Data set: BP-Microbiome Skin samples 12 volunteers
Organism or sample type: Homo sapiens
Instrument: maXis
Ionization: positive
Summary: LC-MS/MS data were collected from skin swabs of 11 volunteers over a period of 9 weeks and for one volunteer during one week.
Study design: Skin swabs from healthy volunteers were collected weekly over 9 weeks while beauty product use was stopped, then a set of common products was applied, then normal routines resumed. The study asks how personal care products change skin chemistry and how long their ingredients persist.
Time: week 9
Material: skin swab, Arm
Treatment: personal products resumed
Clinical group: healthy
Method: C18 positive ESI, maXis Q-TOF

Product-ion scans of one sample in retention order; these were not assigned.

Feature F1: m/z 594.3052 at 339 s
122.113 (16), 123.037 (19),
142.936 (16), 159.075 (16),
178.985 (18), 185.084 (27),
186.105 (19), 189.125 (17),
279.103 (16), 311.037 (20),
311.129 (100), 312.121 (23),
312.202 (17), 314.926 (20),
315.254 (21), 329.143 (28),
331.211 (20), 337.106 (44),
337.268 (18), 349.020 (17),
353.274 (17), 371.141 (18),
378.233 (24), 413.161 (16),
438.331 (16), 439.134 (16),
445.262 (19), 453.251 (17),
461.102 (17), 467.166 (18),
490.436 (16), 535.309 (16),
539.351 (23), 551.304 (24),
591.358 (22), 592.306 (16)

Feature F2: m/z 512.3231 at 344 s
83.047 (90), 93.072 (76),
101.061 (89), 110.102 (72),
123.077 (71), 125.094 (76),
127.108 (69), 131.067 (71),
133.084 (72), 133.106 (67),
139.076 (79), 143.114 (100),
144.112 (65), 159.112 (67),
165.090 (78), 165.124 (85),
169.122 (82), 177.109 (94),
189.111 (81), 189.166 (83),
195.098 (82), 196.171 (71),
221.154 (64), 227.162 (82),
234.040 (78), 235.166 (85),
242.143 (71), 255.126 (85),
303.087 (69), 313.049 (71),
363.225 (65), 400.224 (71),
479.316 (65), 495.375 (79),
504.285 (86), 510.321 (72)

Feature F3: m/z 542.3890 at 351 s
97.063 (75), 104.112 (79),
109.101 (63), 133.082 (60),
153.095 (66), 167.104 (64),
169.125 (76), 199.166 (100),
201.094 (67), 205.165 (68),
211.029 (82), 227.172 (87),
235.133 (63), 246.144 (56),
261.149 (79), 290.188 (82),
319.224 (74), 346.147 (62),
349.257 (67), 376.688 (63),
385.270 (53), 391.110 (66),
398.120 (55), 445.246 (61),
447.295 (60), 448.330 (54),
449.349 (52), 453.306 (68),
467.316 (60), 514.294 (56),
523.348 (71), 526.424 (62),
539.332 (64), 540.182 (56),
540.384 (53), 540.422 (54)

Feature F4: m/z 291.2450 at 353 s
98.096 (31), 107.067 (11),
107.087 (24), 109.099 (21),
132.057 (18), 133.105 (18),
136.122 (19), 140.145 (29),
141.097 (14), 149.133 (30),
177.165 (15), 180.154 (21),
199.189 (27), 207.143 (13),
211.081 (22), 229.130 (31),
231.204 (22), 232.203 (25),
239.235 (30), 245.144 (19),
250.939 (20), 255.235 (25),
255.971 (22), 256.238 (28),
276.261 (19), 289.189 (24),
291.243 (100)

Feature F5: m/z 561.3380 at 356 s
93.066 (30), 114.097 (44),
135.090 (35), 146.013 (57),
163.147 (41), 166.096 (30),
167.073 (35), 189.116 (44),
191.104 (28), 220.930 (30),
245.113 (27), 261.188 (35),
291.252 (33), 314.200 (30),
343.140 (30), 365.191 (27),
366.259 (45), 369.164 (29),
385.368 (29), 388.234 (28),
391.244 (42), 403.209 (33),
443.251 (31), 461.268 (27),
487.254 (28), 491.158 (31),
505.311 (28), 523.295 (28),
524.351 (28), 528.506 (32),
535.107 (31), 541.356 (29),
542.360 (33), 559.183 (30),
559.357 (36), 561.335 (100)

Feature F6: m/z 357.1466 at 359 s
95.082 (41), 124.983 (53),
139.149 (53), 158.101 (37),
163.074 (36), 187.148 (52),
213.166 (61), 217.140 (59),
231.229 (16), 239.183 (45),
244.093 (35), 247.102 (32),
253.072 (34), 264.200 (43),
277.167 (57), 282.274 (34),
294.310 (30), 315.187 (38),
337.240 (43), 339.200 (53),
354.358 (38), 355.151 (29),
357.146 (100)

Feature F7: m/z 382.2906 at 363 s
95.081 (39), 117.087 (27),
135.080 (34), 139.076 (45),
140.067 (29), 150.140 (29),
153.935 (17), 175.115 (34),
177.118 (19), 190.162 (33),
217.149 (16), 257.184 (31),
309.667 (4), 314.175 (25),
320.261 (27), 327.089 (36),
334.959 (45), 344.260 (22),
350.231 (27), 364.287 (32),
380.243 (27), 380.304 (8),
382.292 (100)

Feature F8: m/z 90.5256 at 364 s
88.022 (100), 90.529 (48)

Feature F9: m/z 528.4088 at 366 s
85.067 (42), 107.088 (40),
117.091 (29), 123.079 (43),
133.084 (37), 140.065 (37),
143.105 (66), 147.118 (38),
147.823 (42), 166.960 (38),
177.109 (29), 177.127 (53),
185.103 (38), 190.088 (33),
221.136 (33), 226.196 (32),
238.955 (31), 255.232 (40),
279.203 (42), 298.248 (33),
363.305 (33), 371.223 (51),
372.248 (45), 393.165 (35),
442.314 (38), 447.321 (34),
470.243 (30), 470.351 (31),
481.208 (40), 501.196 (31),
511.239 (33), 511.383 (100),
511.463 (30), 512.385 (52),
515.874 (30), 528.407 (62)

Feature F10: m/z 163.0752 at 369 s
84.955 (10), 105.034 (100),
117.074 (31), 117.962 (25),
123.046 (31), 143.995 (33),
163.078 (64)

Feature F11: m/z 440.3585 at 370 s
111.043 (26), 114.088 (30),
133.084 (43), 134.084 (38),
137.130 (33), 141.171 (22),
152.078 (23), 169.151 (22),
169.870 (16), 177.141 (27),
180.072 (18), 192.177 (29),
193.920 (18), 207.117 (24),
227.064 (23), 283.180 (41),
303.894 (29), 306.892 (42),
317.277 (35), 330.246 (33),
330.271 (37), 359.224 (24),
364.185 (24), 364.257 (21),
373.830 (19), 390.855 (27),
399.175 (22), 403.193 (29),
405.171 (30), 418.256 (36),
423.116 (20), 423.332 (100),
424.340 (34), 425.343 (17),
437.178 (29), 440.358 (59)

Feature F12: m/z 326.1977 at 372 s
109.097 (88), 121.067 (39),
127.112 (71), 135.117 (45),
169.127 (32), 189.043 (32),
205.068 (38), 240.911 (35),
244.208 (9), 247.065 (55),
256.936 (20), 277.220 (31),
290.194 (38), 300.029 (28),
309.178 (100), 310.182 (28),
310.310 (32), 326.194 (26)

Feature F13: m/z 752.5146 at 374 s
123.044 (32), 129.054 (41),
133.086 (64), 151.040 (30),
176.993 (47), 224.138 (30),
233.204 (33), 262.935 (39),
264.165 (28), 267.126 (31),
277.187 (32), 289.027 (32),
360.910 (41), 369.251 (34),
407.250 (39), 408.282 (29),
409.215 (79), 409.243 (31),
412.191 (37), 413.245 (28),
422.253 (35), 454.318 (34),
457.234 (28), 479.840 (35),
547.153 (32), 573.245 (36),
594.878 (41), 619.115 (39),
664.299 (32), 695.417 (34),
697.416 (37), 704.210 (35),
706.142 (32), 712.447 (33),
750.386 (31), 752.513 (100)

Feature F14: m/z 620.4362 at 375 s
121.066 (23), 133.086 (43),
139.046 (21), 165.091 (19),
167.107 (23), 176.858 (27),
188.977 (19), 199.131 (22),
221.139 (19), 222.128 (23),
233.195 (26), 234.189 (18),
235.053 (23), 235.151 (27),
259.206 (19), 277.220 (38),
283.163 (24), 295.224 (28),
310.241 (21), 321.244 (20),
341.183 (24), 347.172 (22),
364.165 (20), 365.198 (19),
383.287 (24), 405.267 (21),
418.825 (19), 433.185 (19),
459.519 (23), 529.648 (27),
533.480 (19), 600.106 (18),
602.466 (31), 604.424 (19),
618.409 (21), 620.435 (100)

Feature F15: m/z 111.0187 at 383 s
79.017 (45), 88.024 (40),
97.028 (100)

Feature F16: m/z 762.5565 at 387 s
97.100 (16), 111.116 (19),
113.131 (21), 118.089 (19),
133.087 (16), 134.086 (13),
135.096 (20), 155.103 (15),
155.178 (19), 156.090 (15),
177.109 (33), 215.176 (14),
217.117 (18), 253.155 (13),
307.102 (16), 323.253 (21),
331.244 (15), 335.206 (19),
343.221 (14), 365.134 (16),
371.168 (17), 385.267 (14),
393.370 (17), 435.148 (19),
518.119 (13), 530.276 (16),
559.253 (15), 654.793 (15),
671.631 (15), 701.475 (14),
716.465 (14), 717.247 (19),
745.533 (25), 760.432 (19),
760.591 (15), 762.556 (100)

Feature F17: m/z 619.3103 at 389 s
133.090 (4), 140.072 (4),
217.146 (5), 225.095 (5),
226.152 (4), 229.133 (4),
233.152 (4), 239.086 (7),
247.938 (5), 261.246 (4),
273.184 (5), 274.997 (4),
275.898 (5), 283.110 (4),
301.135 (5), 309.125 (5),
319.252 (4), 321.248 (4),
333.233 (4), 339.247 (5),
341.301 (4), 377.228 (4),
414.868 (4), 423.320 (4),
448.835 (4), 499.358 (6),
500.358 (6), 501.372 (4),
510.177 (4), 526.342 (5),
539.355 (4), 539.475 (4),
580.206 (4), 616.373 (4),
617.274 (5), 619.308 (100)

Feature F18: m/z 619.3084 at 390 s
140.065 (6), 154.055 (5),
163.076 (5), 185.135 (7),
198.963 (9), 209.154 (6),
243.125 (9), 287.947 (5),
288.919 (6), 291.011 (5),
293.196 (6), 306.180 (5),
310.133 (5), 318.113 (6),
323.117 (8), 342.245 (5),
385.239 (7), 406.184 (5),
430.318 (5), 452.021 (6),
499.365 (16), 500.354 (9),
501.379 (7), 535.259 (7),
539.346 (7), 548.926 (5),
551.118 (5), 559.385 (7),
575.275 (6), 581.255 (5),
582.358 (6), 588.727 (6),
603.364 (5), 616.460 (10),
617.435 (6), 619.310 (100)

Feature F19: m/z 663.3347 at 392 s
157.103 (17), 158.960 (17),
169.197 (19), 189.119 (17),
199.100 (13), 206.120 (16),
227.127 (15), 239.850 (22),
244.118 (14), 245.141 (13),
259.206 (18), 277.164 (13),
280.270 (14), 292.831 (20),
295.153 (16), 321.237 (21),
349.023 (13), 361.122 (13),
377.228 (13), 383.205 (13),
415.244 (15), 427.289 (17),
501.414 (15), 539.365 (13),
543.391 (16), 543.481 (16),
586.780 (14), 593.129 (14),
608.831 (13), 629.058 (16),
639.079 (28), 642.980 (15),
643.489 (13), 644.452 (13),
661.441 (26), 663.336 (100)

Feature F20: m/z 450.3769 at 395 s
86.102 (25), 115.110 (23),
117.090 (25), 126.048 (19),
140.075 (27), 145.123 (100),
145.141 (16), 146.102 (14),
150.153 (27), 175.097 (24),
177.090 (19), 177.118 (18),
223.172 (15), 239.199 (16),
241.217 (26), 246.200 (17),
247.165 (20), 248.188 (29),
250.165 (17), 266.902 (16),
270.127 (17), 289.907 (17),
291.192 (15), 346.314 (19),
347.314 (17), 371.356 (15),
392.771 (20), 393.126 (25),
403.201 (18), 406.894 (16),
413.182 (19), 416.169 (18),
425.184 (16), 433.364 (18),
439.243 (18), 450.376 (48)

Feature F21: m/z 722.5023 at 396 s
87.042 (15), 89.058 (36),
121.061 (15), 131.067 (19),
133.088 (53), 147.085 (15),
165.096 (16), 177.111 (26),
184.070 (19), 227.142 (18),
239.149 (15), 243.144 (18),
247.210 (25), 253.152 (19),
291.234 (15), 292.237 (21),
298.987 (17), 300.918 (21),
309.189 (17), 317.178 (16),
336.270 (21), 374.842 (21),
387.181 (19), 423.317 (21),
437.266 (16), 447.321 (15),
501.184 (16), 517.161 (16),
553.384 (16), 564.088 (20),
585.327 (22), 589.485 (17),
644.495 (33), 683.829 (18),
705.471 (20), 722.509 (100)

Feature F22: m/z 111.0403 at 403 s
84.948 (57), 88.024 (78),
97.014 (100), 97.028 (88),
99.014 (80), 99.944 (38),
99.985 (65), 100.033 (96)

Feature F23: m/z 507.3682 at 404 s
89.061 (100), 107.086 (62),
109.060 (58), 117.098 (89),
121.103 (71), 135.120 (94),
150.028 (53), 173.119 (57),
177.111 (58), 187.148 (76),
192.072 (54), 212.960 (51),
215.176 (61), 222.155 (52),
243.159 (74), 249.194 (76),
315.191 (62), 318.195 (52),
345.238 (54), 371.256 (74),
381.192 (62), 392.748 (56),
395.186 (59), 395.981 (53),
406.757 (61), 457.298 (56),
461.239 (62), 465.132 (63),
490.383 (63), 498.486 (63),
498.859 (53), 499.850 (94),
500.383 (70), 504.379 (72),
505.393 (73), 507.366 (58)

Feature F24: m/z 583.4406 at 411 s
89.058 (100), 91.074 (41),
97.100 (41), 102.063 (42),
117.096 (39), 133.086 (49),
140.065 (41), 161.127 (55),
169.195 (43), 173.080 (35),
177.109 (75), 216.125 (41),
229.142 (41), 241.225 (38),
257.224 (37), 257.249 (65),
258.215 (41), 260.132 (43),
261.127 (34), 262.133 (43),
284.916 (44), 301.287 (35),
318.138 (38), 359.243 (34),
371.222 (38), 385.173 (40),
407.363 (43), 415.248 (62),
442.896 (43), 495.406 (41),
533.816 (41), 545.342 (49),
556.399 (40), 572.371 (41),
580.973 (44), 583.440 (55)

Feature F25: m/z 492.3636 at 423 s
83.082 (30), 85.065 (37),
102.067 (38), 123.119 (31),
124.079 (44), 125.097 (31),
128.114 (41), 133.085 (100),
135.115 (30), 140.110 (30),
155.098 (39), 164.111 (43),
167.145 (43), 175.147 (34),
177.111 (35), 183.120 (31),
221.140 (31), 243.153 (35),
265.167 (29), 295.696 (46),
320.745 (34), 328.118 (36),
371.240 (34), 384.235 (72),
384.264 (37), 384.853 (34),
392.760 (33), 393.246 (35),
393.346 (32), 395.747 (31),
413.310 (29), 457.353 (30),
461.849 (31), 469.192 (35),
483.849 (51), 484.347 (41)

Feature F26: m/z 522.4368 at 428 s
94.084 (14), 117.088 (13),
135.117 (14), 143.107 (14),
145.123 (100), 146.127 (16),
153.127 (15), 167.040 (11),
177.126 (18), 186.130 (11),
215.147 (16), 218.925 (17),
219.134 (11), 227.160 (14),
229.193 (11), 239.149 (11),
251.166 (13), 265.158 (11),
268.164 (10), 289.235 (23),
292.223 (13), 304.155 (10),
328.763 (14), 337.960 (11),
361.308 (10), 369.263 (11),
389.265 (11), 425.188 (13),
426.225 (14), 465.394 (10),
492.318 (12), 505.405 (35),
506.415 (30), 507.495 (16),
509.396 (38), 510.020 (11)

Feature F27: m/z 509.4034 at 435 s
85.101 (70), 85.118 (45),
87.059 (50), 88.908 (50),
89.059 (88), 93.072 (55),
97.100 (60), 99.041 (49),
127.110 (45), 133.084 (49),
134.091 (50), 135.090 (53),
137.096 (55), 151.124 (54),
161.122 (61), 163.104 (48),
173.114 (89), 183.209 (46),
192.185 (52), 193.157 (66),
196.041 (54), 209.153 (50),
218.090 (47), 221.138 (49),
229.196 (66), 255.230 (100),
262.137 (44), 327.199 (54),
329.203 (45), 419.334 (77),
433.934 (48), 453.167 (45),
491.374 (49), 493.377 (47),
506.390 (44), 509.398 (88)

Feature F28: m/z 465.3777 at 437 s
89.060 (55), 99.114 (44),
101.060 (43), 119.096 (50),
125.059 (55), 127.151 (40),
133.083 (92), 134.089 (38),
145.073 (41), 167.989 (34),
173.117 (30), 181.103 (35),
191.008 (38), 194.929 (42),
199.125 (44), 217.163 (39),
224.019 (39), 225.041 (46),
227.181 (40), 232.125 (46),
239.146 (31), 255.230 (40),
268.271 (32), 283.176 (100),
315.297 (35), 321.137 (37),
331.211 (32), 359.323 (30),
369.305 (37), 385.325 (28),
402.830 (31), 408.069 (44),
417.269 (47), 419.086 (29),
421.368 (37), 447.384 (46)

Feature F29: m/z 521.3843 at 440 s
89.059 (36), 102.067 (24),
111.118 (21), 124.079 (40),
133.086 (64), 146.095 (21),
170.994 (19), 177.112 (81),
206.140 (21), 219.125 (18),
221.138 (40), 254.147 (21),
270.195 (19), 275.234 (27),
287.191 (21), 305.750 (22),
308.224 (25), 319.252 (19),
340.211 (21), 372.287 (21),
381.328 (29), 388.030 (18),
406.249 (40), 407.246 (19),
414.763 (45), 415.266 (18),
415.755 (20), 417.333 (18),
489.314 (21), 511.008 (19),
512.873 (100), 513.295 (18),
513.372 (65), 515.351 (53),
515.855 (27), 521.382 (38)

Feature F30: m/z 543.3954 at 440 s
89.064 (33), 101.093 (56),
102.069 (34), 103.039 (40),
111.118 (38), 117.089 (40),
133.085 (76), 134.089 (37),
141.166 (36), 161.135 (35),
188.054 (34), 196.115 (39),
197.222 (45), 199.129 (33),
203.143 (33), 241.247 (39),
246.890 (33), 252.304 (43),
262.935 (38), 267.100 (37),
267.152 (35), 283.173 (34),
285.273 (43), 295.682 (35),
352.250 (37), 372.793 (39),
436.784 (40), 437.286 (40),
482.377 (33), 486.363 (44),
523.423 (46), 534.889 (100),
535.378 (67), 540.436 (54),
541.421 (37), 543.393 (70)

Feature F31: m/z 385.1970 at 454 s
85.063 (12), 120.068 (9),
129.056 (15), 145.980 (7),
176.983 (10), 207.069 (11),
210.066 (8), 213.189 (9),
221.154 (7), 234.110 (8),
245.300 (9), 272.067 (45),
273.072 (16), 274.072 (7),
282.057 (14), 287.782 (10),
289.944 (8), 290.075 (9),
310.315 (11), 314.112 (10),
325.197 (9), 338.380 (8),
347.240 (10), 349.280 (14),
355.175 (8), 361.856 (7),
366.309 (7), 367.173 (8),
367.286 (13), 368.179 (13),
368.393 (13), 370.177 (10),
383.275 (12), 385.198 (100)

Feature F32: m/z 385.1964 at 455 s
117.096 (42), 120.059 (32),
149.138 (9), 173.156 (45),
174.039 (37), 190.124 (37),
197.843 (24), 200.033 (28),
246.073 (4), 262.214 (39),
270.215 (12), 272.061 (29),
273.089 (38), 301.101 (29),
308.305 (19), 317.202 (33),
333.317 (22), 340.341 (24),
357.185 (30), 367.260 (12),
368.385 (22), 371.264 (24),
379.963 (12), 383.275 (33),
385.202 (100)

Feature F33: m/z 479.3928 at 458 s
89.061 (90), 107.086 (85),
113.963 (77), 133.082 (55),
133.090 (41), 133.099 (60),
177.088 (45), 177.112 (64),
178.116 (81), 184.209 (58),
191.104 (69), 201.966 (96),
207.031 (53), 208.108 (60),
241.154 (71), 269.245 (60),
272.123 (58), 278.177 (54),
283.176 (91), 284.177 (68),
293.212 (71), 344.308 (47),
362.214 (69), 366.015 (56),
381.336 (60), 425.343 (43),
427.305 (50), 433.855 (68),
435.364 (68), 436.364 (45),
440.243 (55), 443.343 (56),
461.264 (44), 461.358 (56),
462.362 (85), 479.388 (100)

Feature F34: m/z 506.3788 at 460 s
87.043 (29), 89.058 (61),
98.994 (31), 110.096 (32),
111.072 (43), 111.091 (43),
133.071 (28), 139.079 (38),
144.077 (58), 145.099 (27),
155.185 (30), 177.112 (29),
199.122 (37), 203.184 (30),
221.137 (63), 232.137 (37),
243.150 (31), 251.040 (28),
252.165 (29), 255.269 (28),
287.185 (31), 293.230 (46),
296.188 (35), 299.290 (33),
309.194 (31), 327.204 (32),
384.231 (63), 384.735 (30),
393.244 (29), 395.228 (32),
427.391 (30), 481.265 (34),
497.870 (100), 499.342 (31),
500.338 (49), 504.325 (28)

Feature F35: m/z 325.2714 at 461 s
107.964 (15), 125.037 (25),
125.130 (21), 147.048 (7),
158.965 (27), 245.225 (15),
247.237 (18), 251.204 (10),
267.272 (20), 289.203 (18),
303.268 (24), 309.230 (17),
309.283 (21), 323.142 (27),
325.269 (100)

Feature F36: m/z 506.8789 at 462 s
89.056 (43), 89.071 (58),
111.125 (45), 113.133 (37),
133.085 (82), 134.997 (33),
155.103 (45), 171.095 (45),
172.122 (48), 188.109 (50),
199.125 (55), 206.120 (47),
221.145 (35), 226.957 (38),
235.127 (35), 243.144 (42),
254.139 (52), 257.219 (38),
283.264 (40), 287.175 (38),
298.173 (49), 299.289 (37),
313.257 (47), 342.698 (35),
353.225 (51), 359.266 (40),
385.735 (37), 392.751 (70),
430.319 (38), 462.371 (40),
485.132 (37), 497.861 (100),
498.368 (35), 500.351 (70),
500.845 (58), 500.987 (58)

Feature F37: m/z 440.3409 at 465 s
97.098 (39), 109.105 (33),
111.118 (41), 117.102 (39),
129.054 (48), 131.072 (44),
133.086 (71), 137.098 (35),
153.104 (44), 177.110 (35),
188.097 (49), 193.087 (34),
217.140 (37), 221.133 (56),
232.124 (40), 283.190 (32),
297.037 (35), 302.212 (35),
313.207 (36), 314.817 (36),
315.134 (46), 318.196 (100),
318.705 (49), 326.695 (38),
326.744 (50), 327.204 (35),
333.185 (47), 356.783 (41),
376.329 (35), 385.317 (46),
388.300 (50), 390.274 (35),
400.809 (40), 431.816 (48),
432.329 (41), 434.292 (41)

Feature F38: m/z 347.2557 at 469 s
82.942 (24), 113.000 (4),
113.063 (26), 133.101 (14),
157.095 (22), 158.108 (43),
170.997 (24), 181.119 (24),
184.884 (20), 186.175 (4),
189.168 (28), 265.248 (17),
301.215 (32), 302.908 (41),
306.287 (11), 331.294 (34),
347.261 (100)

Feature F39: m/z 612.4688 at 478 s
93.933 (35), 97.106 (59),
99.077 (37), 111.112 (40),
124.087 (44), 134.091 (45),
171.137 (53), 185.111 (43),
204.101 (43), 209.082 (44),
215.124 (47), 216.128 (38),
221.136 (44), 249.182 (31),
256.977 (30), 257.251 (39),
309.167 (57), 310.283 (34),
325.279 (46), 333.211 (41),
334.144 (39), 379.172 (38),
389.253 (42), 390.874 (37),
399.235 (50), 405.207 (42),
536.193 (51), 541.361 (37),
552.401 (37), 577.467 (49),
591.358 (44), 595.462 (49),
597.449 (48), 609.468 (33),
610.461 (34), 612.464 (100)

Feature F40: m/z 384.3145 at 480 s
86.062 (36), 109.099 (31),
125.130 (41), 128.105 (29),
142.988 (29), 145.018 (33),
174.981 (35), 176.983 (9),
187.039 (29), 191.060 (38),
205.020 (27), 213.024 (17),
248.780 (18), 255.107 (36),
271.098 (23), 272.068 (28),
275.941 (27), 304.238 (23),
304.779 (33), 327.235 (15),
331.338 (18), 341.176 (22),
348.240 (23), 359.197 (37),
362.184 (20), 364.724 (11),
365.240 (30), 367.232 (63),
379.285 (15), 382.260 (30),
382.291 (26), 382.350 (39),
382.392 (24), 382.447 (23),
384.315 (100)
